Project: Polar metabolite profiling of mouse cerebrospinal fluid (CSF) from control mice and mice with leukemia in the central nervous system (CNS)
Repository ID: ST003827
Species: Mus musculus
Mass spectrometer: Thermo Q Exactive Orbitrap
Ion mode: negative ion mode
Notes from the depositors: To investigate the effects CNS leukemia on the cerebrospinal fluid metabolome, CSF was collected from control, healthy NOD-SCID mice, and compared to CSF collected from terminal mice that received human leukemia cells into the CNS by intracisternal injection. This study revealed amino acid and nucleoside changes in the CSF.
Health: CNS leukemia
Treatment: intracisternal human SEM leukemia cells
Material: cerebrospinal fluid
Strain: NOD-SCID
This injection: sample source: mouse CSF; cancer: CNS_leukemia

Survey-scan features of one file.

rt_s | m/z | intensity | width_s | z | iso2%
700 | 144.030 | 9.3e5 | 132 | - | -
700 | 264.073 | 6.3e5 | 13 | - | -
700 | 351.069 | 5.5e5 | 13 | - | -
700 | 235.046 | 5.3e5 | 22 | - | -
700 | 323.062 | 5.2e5 | 15 | - | -
700 | 214.017 | 4.3e5 | 26 | - | -
702 | 273.025 | 2.6e6 | 8 | 1 | -
702 | 395.028 | 2.4e6 | 14 | - | -
702 | 135.035 | 1.1e6 | 8 | - | -
702 | 458.903 | 1.0e6 | 30 | 1 | 42
702 | 265.057 | 8.4e5 | 9 | - | -
702 | 130.999 | 6.8e5 | 26 | - | -
702 | 122.025 | 6.6e5 | 353 | - | -
702 | 394.032 | 5.9e5 | 12 | - | -
702 | 300.037 | 5.8e5 | 13 | - | -
702 | 306.047 | 5.6e5 | 17 | - | -
702 | 354.068 | 5.2e5 | 14 | - | -
702 | 453.089 | 4.7e5 | 22 | - | -
702 | 112.040 | 4.2e5 | 30 | - | -
703 | 336.026 | 1.9e6 | 8 | - | -
703 | 303.036 | 4.3e6 | 11 | 1 | -
703 | 292.068 | 1.2e6 | 32 | - | -
703 | 143.035 | 9.5e5 | 83 | - | -
703 | 440.998 | 7.7e5 | 7 | 1 | -
703 | 439.035 | 5.2e5 | 8 | - | -
703 | 348.058 | 4.4e5 | 12 | - | -
703 | 295.031 | 4.4e5 | 7 | - | -
703 | 203.020 | 4.4e5 | 14 | - | -
703 | 190.036 | 4.1e5 | 30 | - | -
703 | 241.036 | 4.1e5 | 14 | - | -
705 | 127.004 | 3.8e6 | 35 | - | -
705 | 313.004 | 3.8e6 | 13 | - | -
705 | 100.988 | 3.4e6 | 5 | - | -
705 | 362.085 | 2.2e6 | 15 | - | -
705 | 406.044 | 2.2e6 | 10 | 1 | 24
705 | 179.020 | 1.6e6 | 16 | - | -
705 | 188.020 | 1.4e6 | 16 | - | -
705 | 379.089 | 1.0e6 | 22 | - | -
705 | 197.996 | 9.4e5 | 8 | - | -
705 | 367.033 | 8.2e5 | 8 | - | -
705 | 297.026 | 7.9e5 | 10 | - | -
705 | 82.030 | 5.5e5 | 83 | - | -
705 | 405.048 | 5.2e5 | 8 | - | -
705 | 192.023 | 4.9e5 | 11 | - | -
705 | 166.015 | 4.6e5 | 18 | - | -
705 | 381.079 | 4.4e5 | 13 | - | -
705 | 554.083 | 4.4e5 | 10 | - | -
706 | 350.976 | 1.3e6 | 3 | - | -
706 | 441.051 | 1.3e6 | 9 | - | -
706 | 409.100 | 1.2e6 | 16 | 1 | -
706 | 417.053 | 1.2e6 | 8 | - | -
706 | 353.054 | 1.1e6 | 10 | 1 | -
706 | 380.053 | 8.7e5 | 8 | - | -
706 | 605.004 | 7.0e5 | 3 | - | -
706 | 237.025 | 6.1e5 | 12 | - | -
706 | 426.938 | 4.7e5 | 3 | - | -
707 | 187.025 | 4.4e6 | 16 | - | -
707 | 381.049 | 3.5e6 | 9 | 1 | -
707 | 267.036 | 2.2e6 | 11 | - | -
707 | 409.044 | 1.6e6 | 7 | - | -
707 | 343.031 | 1.0e6 | 13 | 1 | -
707 | 312.008 | 9.7e5 | 10 | - | -
707 | 383.064 | 9.4e5 | 6 | 1 | -
707 | 419.069 | 6.1e5 | 6 | - | -
707 | 154.996 | 5.7e5 | 18 | - | -
707 | 135.986 | 5.4e5 | 16 | - | -
707 | 396.047 | 4.9e5 | 8 | - | -
707 | 485.060 | 4.8e5 | 10 | - | -
708 | 397.044 | 2.2e6 | 8 | 1 | -
708 | 365.055 | 4.8e5 | 18 | - | -
708 | 263.041 | 1.7e6 | 16 | 1 | -
708 | 443.014 | 1.6e6 | 8 | 1 | -
708 | 424.055 | 1.6e6 | 13 | - | -
708 | 481.065 | 6.0e5 | 10 | 1 | -
708 | 349.078 | 5.6e5 | 34 | - | -
708 | 191.037 | 4.4e5 | 11 | - | -
709 | 336.058 | 2.9e6 | 20 | - | -
709 | 497.060 | 1.3e6 | 6 | - | -
709 | 403.053 | 1.2e6 | 12 | 1 | -
710 | 170.010 | 1.5e6 | 39 | - | -
710 | 235.027 | 1.5e6 | 14 | - | -
710 | 337.041 | 1.4e6 | 11 | 1 | -
710 | 280.039 | 1.0e6 | 8 | - | -
710 | 135.025 | 9.3e5 | 6 | - | -
710 | 323.975 | 6.3e5 | 11 | - | -
710 | 233.030 | 6.1e5 | 8 | - | -
710 | 271.010 | 5.5e5 | 14 | - | -
710 | 132.030 | 4.8e5 | 13 | - | -
710 | 327.037 | 4.4e5 | 5 | - | -
710 | 144.997 | 4.3e5 | 37 | - | -
711 | 304.000 | 3.2e6 | 16 | - | -
711 | 262.025 | 1.0e6 | 13 | - | -
711 | 263.022 | 4.2e6 | 13 | - | -
711 | 245.011 | 2.6e6 | 11 | - | -
711 | 110.970 | 1.3e6 | 14 | - | -
711 | 245.031 | 9.5e5 | 16 | - | -
711 | 161.026 | 8.8e5 | 16 | - | -
711 | 158.010 | 7.5e5 | 16 | - | -
711 | 416.944 | 6.9e5 | 15 | - | -
711 | 377.016 | 6.2e5 | 12 | - | -
711 | 392.978 | 5.7e5 | 9 | 1 | -
711 | 301.057 | 5.7e5 | 21 | - | -
711 | 321.009 | 5.2e5 | 10 | - | -
711 | 173.026 | 5.0e5 | 18 | - | -
711 | 291.950 | 4.7e5 | 10 | - | -
711 | 324.058 | 4.2e5 | 21 | - | -
713 | 290.948 | 3.2e6 | 10 | - | -
713 | 128.968 | 2.9e6 | 14 | - | -
713 | 335.063 | 2.8e6 | 16 | - | -
713 | 418.960 | 2.2e6 | 12 | - | -
713 | 89.010 | 1.2e6 | 13 | - | -
713 | 166.975 | 1.2e6 | 11 | - | -
713 | 232.015 | 8.7e5 | 14 | - | -
713 | 307.030 | 8.3e5 | 13 | - | -
713 | 361.023 | 7.4e5 | 14 | - | -
713 | 244.015 | 5.4e5 | 8 | - | -
713 | 292.946 | 4.5e5 | 8 | - | -
713 | 234.031 | 4.4e5 | 8 | - | -
713 | 88.995 | 4.3e5 | 6 | - | -
715 | 204.980 | 4.7e6 | 11 | - | -
715 | 277.001 | 2.0e6 | 16 | - | -
715 | 340.982 | 1.8e6 | 14 | - | -
715 | 410.991 | 9.2e5 | 10 | - | -
715 | 323.007 | 8.6e5 | 12 | - | -
715 | 178.983 | 8.3e5 | 13 | - | -
715 | 166.966 | 6.7e5 | 10 | - | -
715 | 149.958 | 6.0e5 | 8 | - | -
715 | 276.005 | 5.4e5 | 10 | - | -
715 | 186.965 | 4.6e5 | 14 | - | -
715 | 306.926 | 4.5e5 | 10 | - | -
716 | 132.995 | 5.0e6 | 11 | - | -
716 | 221.939 | 4.0e6 | 13 | - | -
716 | 233.011 | 3.9e6 | 16 | - | -
716 | 299.917 | 3.3e6 | 12 | - | -
716 | 221.943 | 3.2e6 | 14 | - | -
716 | 364.053 | 2.1e6 | 18 | - | -
716 | 200.953 | 1.7e6 | 13 | - | -
716 | 154.947 | 1.2e6 | 13 | - | -
716 | 203.984 | 1.1e6 | 11 | - | -
716 | 149.955 | 1.1e6 | 14 | - | -
716 | 131.999 | 1.1e6 | 13 | - | -
716 | 200.965 | 9.1e5 | 14 | - | -
716 | 305.063 | 6.5e5 | 12 | - | -
716 | 150.952 | 6.2e5 | 14 | - | -
716 | 220.951 | 6.1e5 | 3 | - | -
716 | 164.057 | 5.3e5 | 90 | - | -
716 | 171.030 | 4.5e5 | 24 | - | -
716 | 255.015 | 4.3e5 | 11 | - | -
717 | 222.937 | 3.3e6 | 14 | - | -
717 | 300.914 | 2.6e6 | 10 | - | -
718 | 278.016 | 2.6e6 | 14 | 1 | -
718 | 226.932 | 2.0e6 | 10 | - | -
718 | 222.944 | 1.9e6 | 13 | - | -
718 | 338.967 | 1.4e6 | 16 | 1 | -
718 | 261.006 | 1.3e6 | 18 | - | -
718 | 296.026 | 1.1e6 | 14 | - | -
718 | 205.036 | 1.1e6 | 14 | - | -
718 | 300.922 | 1.0e6 | 10 | - | -
718 | 301.021 | 9.3e5 | 13 | - | -
718 | 202.942 | 7.5e5 | 13 | - | -
718 | 617.155 | 6.0e5 | 11 | 1 | -
718 | 144.946 | 5.8e5 | 16 | - | -
718 | 114.984 | 5.6e5 | 11 | - | -
718 | 334.023 | 4.7e5 | 11 | - | -
718 | 337.061 | 4.7e5 | 20 | - | -
719 | 376.895 | 1.5e6 | 11 | - | -
719 | 304.012 | 1.4e6 | 13 | - | -
719 | 242.031 | 1.4e6 | 11 | 1 | -
719 | 210.972 | 1.3e6 | 14 | - | -
719 | 286.001 | 9.0e5 | 17 | - | -
719 | 185.009 | 8.1e5 | 16 | - | -
719 | 203.001 | 5.7e5 | 14 | - | -
719 | 403.033 | 5.0e5 | 13 | - | -
719 | 209.976 | 4.4e5 | 11 | - | -
720 | 288.950 | 4.7e5 | 10 | - | -
721 | 269.015 | 8.7e5 | 16 | - | -
721 | 285.026 | 8.6e5 | 8 | - | -
721 | 289.001 | 8.3e5 | 18 | - | -
721 | 246.062 | 6.2e5 | 10 | - | -
721 | 425.094 | 5.2e5 | 10 | - | -
721 | 494.079 | 4.3e5 | 21 | - | -
723 | 237.014 | 6.4e5 | 12 | - | -
723 | 243.051 | 5.9e5 | 27 | - | -
723 | 194.941 | 4.3e5 | 8 | - | -
724 | 346.993 | 4.1e5 | 7 | - | -
724 | 204.999 | 1.3e6 | 18 | - | -
724 | 306.999 | 1.1e6 | 16 | - | -
724 | 152.035 | 6.4e5 | 153 | - | -
724 | 272.919 | 5.7e5 | 5 | - | -
725 | 276.036 | 4.9e6 | 16 | - | -
725 | 233.050 | 1.0e6 | 16 | - | -
726 | 304.983 | 3.8e6 | 16 | - | -
726 | 423.023 | 2.8e6 | 11 | 1 | -
726 | 492.933 | 2.8e6 | 3 | - | -
726 | 257.982 | 1.7e6 | 4 | - | -
726 | 379.033 | 1.5e6 | 3 | - | -
726 | 364.992 | 1.3e6 | 3 | - | -
726 | 422.027 | 7.8e5 | 5 | - | -
726 | 393.013 | 7.3e5 | 3 | - | -
726 | 236.938 | 6.9e5 | 10 | - | -
726 | 153.990 | 6.8e5 | 13 | - | -
726 | 426.938 | 6.0e5 | 4 | - | -
726 | 534.943 | 4.4e5 | 5 | - | -
726 | 276.988 | 4.3e5 | 4 | - | -
727 | 216.910 | 2.0e6 | 13 | - | -
727 | 154.003 | 6.6e5 | 26 | - | -
727 | 174.077 | 6.4e5 | 34 | - | -
727 | 72.993 | 5.6e5 | 29 | - | -
727 | 163.052 | 4.9e5 | 42 | - | -
729 | 98.956 | 3.6e6 | 13 | - | -
729 | 196.924 | 3.2e6 | 13 | - | -
729 | 285.988 | 1.1e6 | 17 | - | -
729 | 142.015 | 1.0e6 | 32 | - | -
729 | 176.917 | 6.6e5 | 11 | - | -
729 | 277.040 | 6.0e5 | 15 | - | -
729 | 196.932 | 6.0e5 | 10 | - | -
729 | 320.063 | 5.9e5 | 24 | - | -
729 | 195.927 | 5.8e5 | 11 | - | -
729 | 97.960 | 4.5e5 | 10 | - | -
730 | 314.865 | 6.0e5 | 11 | 1 | -
731 | 254.982 | 3.0e6 | 15 | - | -
731 | 118.942 | 1.0e6 | 16 | - | -
731 | 191.010 | 9.7e5 | 8 | - | -
731 | 153.991 | 6.9e5 | 16 | - | -
732 | 391.033 | 2.1e6 | 10 | 1 | -
732 | 288.987 | 1.7e6 | 10 | - | -
732 | 212.989 | 1.5e6 | 15 | - | -
732 | 186.005 | 1.4e6 | 16 | - | -
732 | 197.977 | 1.1e6 | 31 | - | -
732 | 174.041 | 8.3e5 | 16 | - | -
732 | 362.042 | 7.9e5 | 40 | - | -
732 | 126.988 | 4.3e5 | 8 | - | -
732 | 437.039 | 4.1e5 | 11 | - | -
733 | 388.033 | 1.1e6 | 10 | 1 | 56
734 | 407.028 | 4.3e6 | 11 | 1 | -
734 | 363.038 | 2.6e6 | 41 | - | -
734 | 409.044 | 2.3e6 | 11 | - | -
734 | 294.994 | 1.9e6 | 33 | - | -
734 | 271.010 | 1.1e6 | 15 | - | -
734 | 406.032 | 9.8e5 | 12 | - | -
734 | 154.003 | 7.9e5 | 23 | - | -
734 | 203.020 | 7.7e5 | 27 | - | -
734 | 73.030 | 5.4e5 | 27 | - | -
734 | 408.048 | 5.1e5 | 15 | - | -
734 | 318.998 | 5.1e5 | 8 | - | -
734 | 320.007 | 4.6e5 | 9 | - | -
735 | 221.030 | 3.5e6 | 12 | 1 | -
735 | 85.030 | 3.3e6 | 18 | - | -
735 | 318.047 | 1.4e6 | 23 | - | -
735 | 191.011 | 9.1e5 | 16 | - | -
735 | 231.000 | 7.3e5 | 14 | - | -
735 | 335.026 | 6.6e5 | 40 | 1 | -
735 | 421.043 | 4.8e5 | 12 | - | -
737 | 422.039 | 1.3e6 | 12 | 1 | -
737 | 440.050 | 5.0e5 | 8 | 1 | -
737 | 197.996 | 1.1e6 | 55 | - | -
737 | 197.994 | 1.1e6 | 27 | - | -
737 | 438.034 | 9.0e5 | 8 | 1 | -
737 | 380.084 | 8.8e5 | 11 | 1 | -
737 | 367.053 | 6.6e5 | 18 | - | -
737 | 197.999 | 4.7e5 | 21 | - | -
739 | 231.015 | 3.1e6 | 15 | - | -
739 | 293.997 | 4.8e5 | 28 | - | -
740 | 331.031 | 1.7e6 | 13 | - | -
740 | 244.046 | 1.5e6 | 11 | - | -
740 | 449.058 | 1.3e6 | 16 | 1 | -
740 | 205.036 | 9.3e5 | 18 | - | -
740 | 380.053 | 7.6e5 | 18 | - | -
740 | 366.069 | 7.4e5 | 13 | - | -
740 | 153.991 | 7.1e5 | 13 | - | -
740 | 404.029 | 5.4e5 | 19 | - | -
740 | 235.046 | 4.9e5 | 21 | - | -
742 | 431.048 | 4.9e5 | 18 | - | -
742 | 119.035 | 4.4e5 | 37 | - | -
743 | 101.024 | 3.5e6 | 58 | - | -
743 | 98.967 | 2.1e6 | 193 | - | -
743 | 310.989 | 1.7e6 | 12 | - | -
743 | 153.991 | 9.0e5 | 15 | - | -
743 | 142.051 | 5.3e5 | 167 | - | -
743 | 164.028 | 5.0e5 | 19 | - | -
743 | 160.062 | 4.3e5 | 42 | - | -
745 | 215.020 | 2.0e6 | 23 | - | -
745 | 320.035 | 6.1e5 | 13 | 1 | -
745 | 104.035 | 5.0e5 | 316 | - | -
745 | 90.971 | 4.8e5 | 16 | - | -
745 | 130.051 | 4.6e5 | 238 | - | -
746 | 309.992 | 4.5e5 | 12 | - | -
747 | 319.031 | 5.0e6 | 15 | - | -
747 | 362.074 | 3.5e6 | 11 | 1 | -
747 | 249.025 | 2.3e6 | 13 | - | -
747 | 197.978 | 1.2e6 | 21 | - | -
747 | 270.011 | 9.3e5 | 10 | - | -
747 | 372.972 | 6.0e5 | 33 | - | -
747 | 315.036 | 5.8e5 | 43 | - | -
747 | 135.025 | 5.5e5 | 10 | - | -
747 | 300.037 | 5.1e5 | 36 | 1 | -
747 | 388.967 | 4.8e5 | 11 | - | -
747 | 497.058 | 4.2e5 | 19 | 1 | -
748 | 229.959 | 7.6e5 | 95 | - | -
748 | 321.047 | 6.1e5 | 29 | - | -
748 | 197.009 | 5.7e5 | 21 | - | -
748 | 312.008 | 4.4e5 | 28 | - | -
749 | 313.020 | 5.4e5 | 23 | - | -
750 | 313.005 | 1.9e6 | 31 | - | -
750 | 453.090 | 9.9e5 | 19 | 1 | -
750 | 110.991 | 5.6e5 | 95 | - | -
751 | 390.069 | 1.7e6 | 15 | - | -
752 | 111.009 | 4.9e6 | 10 | - | -
752 | 351.038 | 2.7e6 | 29 | - | -
752 | 125.007 | 1.2e6 | 71 | - | -
752 | 338.045 | 1.1e6 | 13 | - | -
752 | 153.991 | 1.0e6 | 18 | - | -
752 | 237.025 | 1.0e6 | 15 | - | -
752 | 421.064 | 9.3e5 | 20 | 1 | -
752 | 333.047 | 7.9e5 | 34 | - | -
752 | 151.994 | 6.6e5 | 58 | - | -
752 | 277.020 | 4.7e5 | 42 | - | -
752 | 420.079 | 4.6e5 | 15 | - | -
753 | 432.127 | 1.4e6 | 12 | - | -
753 | 350.042 | 7.2e5 | 24 | - | -
753 | 156.001 | 5.9e5 | 24 | - | -
753 | 206.031 | 5.9e5 | 23 | - | -
753 | 171.030 | 4.4e5 | 48 | - | -
753 | 247.010 | 4.3e5 | 13 | - | -
755 | 335.063 | 3.2e6 | 15 | - | -
755 | 175.025 | 1.5e6 | 27 | - | -
755 | 382.064 | 8.8e5 | 14 | - | -
755 | 239.020 | 7.1e5 | 15 | - | -
755 | 213.004 | 7.0e5 | 21 | - | -
755 | 423.079 | 5.5e5 | 41 | - | -
755 | 177.004 | 5.3e5 | 13 | - | -
755 | 302.052 | 4.3e5 | 17 | - | -
755 | 177.031 | 4.2e5 | 97 | - | -
756 | 273.062 | 5.5e5 | 13 | - | -
756 | 197.996 | 1.2e6 | 23 | - | -
756 | 458.903 | 1.2e6 | 50 | - | -
756 | 154.004 | 1.0e6 | 15 | - | -
756 | 154.996 | 8.0e5 | 50 | - | -
756 | 122.991 | 5.1e5 | 48 | - | -
758 | 393.068 | 6.7e5 | 23 | - | -
758 | 336.066 | 5.7e5 | 11 | 1 | -
758 | 231.051 | 4.2e5 | 26 | - | -
760 | 330.047 | 3.0e6 | 15 | 1 | -
760 | 291.036 | 1.7e6 | 21 | 1 | -
760 | 136.994 | 1.7e6 | 56 | - | -
760 | 152.989 | 1.4e6 | 60 | - | -
760 | 199.991 | 1.2e6 | 63 | - | -
760 | 198.986 | 1.1e6 | 45 | - | -
760 | 125.002 | 9.7e5 | 53 | - | -
760 | 154.966 | 7.9e5 | 11 | - | -
760 | 125.995 | 6.9e5 | 60 | - | -
760 | 460.901 | 6.8e5 | 45 | - | -
760 | 410.095 | 6.8e5 | 21 | - | -
760 | 375.058 | 6.7e5 | 29 | - | -
760 | 433.064 | 6.2e5 | 24 | - | -
760 | 135.986 | 6.2e5 | 53 | - | -
760 | 377.037 | 5.8e5 | 16 | - | -
760 | 144.997 | 5.3e5 | 129 | - | -
760 | 156.996 | 4.4e5 | 61 | - | -
761 | 108.004 | 2.6e6 | 58 | - | -
761 | 213.982 | 1.5e6 | 32 | - | -
761 | 360.004 | 8.3e5 | 15 | - | -
761 | 352.053 | 7.5e5 | 31 | - | -
761 | 278.052 | 5.5e5 | 13 | - | -
761 | 153.020 | 4.7e5 | 39 | - | -
762 | 345.047 | 6.7e5 | 26 | - | -
763 | 197.978 | 1.3e6 | 29 | - | -
763 | 154.004 | 6.6e5 | 23 | - | -
763 | 320.035 | 6.1e5 | 12 | 1 | -
763 | 135.024 | 5.2e5 | 8 | - | -
764 | 270.992 | 9.0e5 | 19 | - | -
766 | 461.058 | 2.2e6 | 14 | 1 | -
766 | 96.970 | 4.8e6 | 175 | - | -
766 | 130.999 | 1.2e6 | 45 | - | -
766 | 321.002 | 1.1e6 | 306 | - | -
766 | 257.031 | 7.5e5 | 14 | - | -
766 | 287.041 | 5.9e5 | 18 | - | -
766 | 260.041 | 5.3e5 | 10 | - | -
766 | 339.058 | 4.7e5 | 13 | - | -
766 | 357.047 | 4.4e5 | 40 | - | -
766 | 259.046 | 4.4e5 | 21 | - | -
767 | 304.032 | 1.6e6 | 10 | 1 | -
767 | 372.058 | 5.9e5 | 12 | - | -
768 | 201.004 | 1.3e6 | 11 | - | -
768 | 301.021 | 1.2e6 | 34 | - | -
768 | 289.020 | 1.1e6 | 19 | - | -
768 | 317.052 | 9.4e5 | 19 | - | -
768 | 193.036 | 6.3e5 | 52 | - | -
768 | 135.036 | 5.4e5 | 8 | - | -
768 | 139.051 | 4.6e5 | 58 | - | -
768 | 185.009 | 4.6e5 | 16 | - | -
769 | 387.058 | 1.5e6 | 12 | - | -
769 | 219.015 | 4.6e6 | 11 | - | -
769 | 349.042 | 3.3e6 | 15 | - | -
769 | 297.026 | 1.0e6 | 16 | 1 | -
771 | 163.061 | 7.3e5 | 159 | - | -
773 | 331.031 | 1.9e6 | 15 | - | -
773 | 135.026 | 4.9e5 | 6 | - | -
773 | 153.992 | 4.2e5 | 10 | - | -
774 | 338.045 | 2.6e6 | 14 | 1 | 3
